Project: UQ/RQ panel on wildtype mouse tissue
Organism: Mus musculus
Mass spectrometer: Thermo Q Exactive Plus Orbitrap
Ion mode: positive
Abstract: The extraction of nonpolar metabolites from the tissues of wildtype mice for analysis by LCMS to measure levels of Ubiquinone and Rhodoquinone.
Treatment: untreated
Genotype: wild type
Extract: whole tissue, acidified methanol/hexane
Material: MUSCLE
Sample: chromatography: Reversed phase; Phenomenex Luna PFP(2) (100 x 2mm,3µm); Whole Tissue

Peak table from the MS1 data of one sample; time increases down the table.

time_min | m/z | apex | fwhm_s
0.11 | 813.556 | 1.7e4 | 2
0.13 | 855.741 | 4.3e4 | 1
0.13 | 829.722 | 2.0e4 | 1
0.13 | 796.543 | 1.7e4 | 1
0.16 | 813.684 | 1.6e4 | 1
0.16 | 813.673 | 1.6e4 | 2
0.18 | 813.547 | 1.8e4 | 7
0.21 | 888.569 | 1.5e4 | 10
0.22 | 789.645 | 1.8e4 | 1
0.23 | 789.637 | 1.6e4 | 3
0.38 | 817.466 | 4.1e4 | 1
0.38 | 713.445 | 4.0e4 | 1
0.38 | 701.410 | 3.8e4 | 1
0.38 | 757.467 | 2.4e4 | 1
0.38 | 861.497 | 2.0e4 | 1
0.38 | 626.398 | 1.8e4 | 1
0.38 | 670.421 | 1.7e4 | 1
0.39 | 813.542 | 1.7e4 | 7
0.39 | 789.638 | 1.6e4 | 7
0.41 | 680.485 | 2.7e4 | 8
0.44 | 872.727 | 1.8e4 | 2
0.45 | 813.552 | 2.2e4 | 3
0.47 | 888.569 | 2.3e4 | 9
0.47 | 604.535 | 2.2e4 | 6
0.47 | 720.561 | 2.0e4 | 5
0.47 | 787.597 | 1.8e4 | 2
0.47 | 723.514 | 1.6e4 | 7
0.47 | 839.558 | 1.7e4 | 5
0.47 | 740.551 | 1.7e4 | 5
0.48 | 713.445 | 4.1e4 | 2
0.48 | 708.498 | 3.8e4 | 6
0.48 | 665.464 | 2.7e4 | 8
0.48 | 813.538 | 2.6e4 | 3
0.48 | 764.526 | 2.5e4 | 5
0.48 | 757.464 | 2.4e4 | 2
0.48 | 730.570 | 2.4e4 | 3
0.48 | 828.547 | 1.7e4 | 4
0.48 | 844.606 | 1.6e4 | 6
0.48 | 816.715 | 3.9e4 | 7
0.48 | 732.553 | 3.3e4 | 4
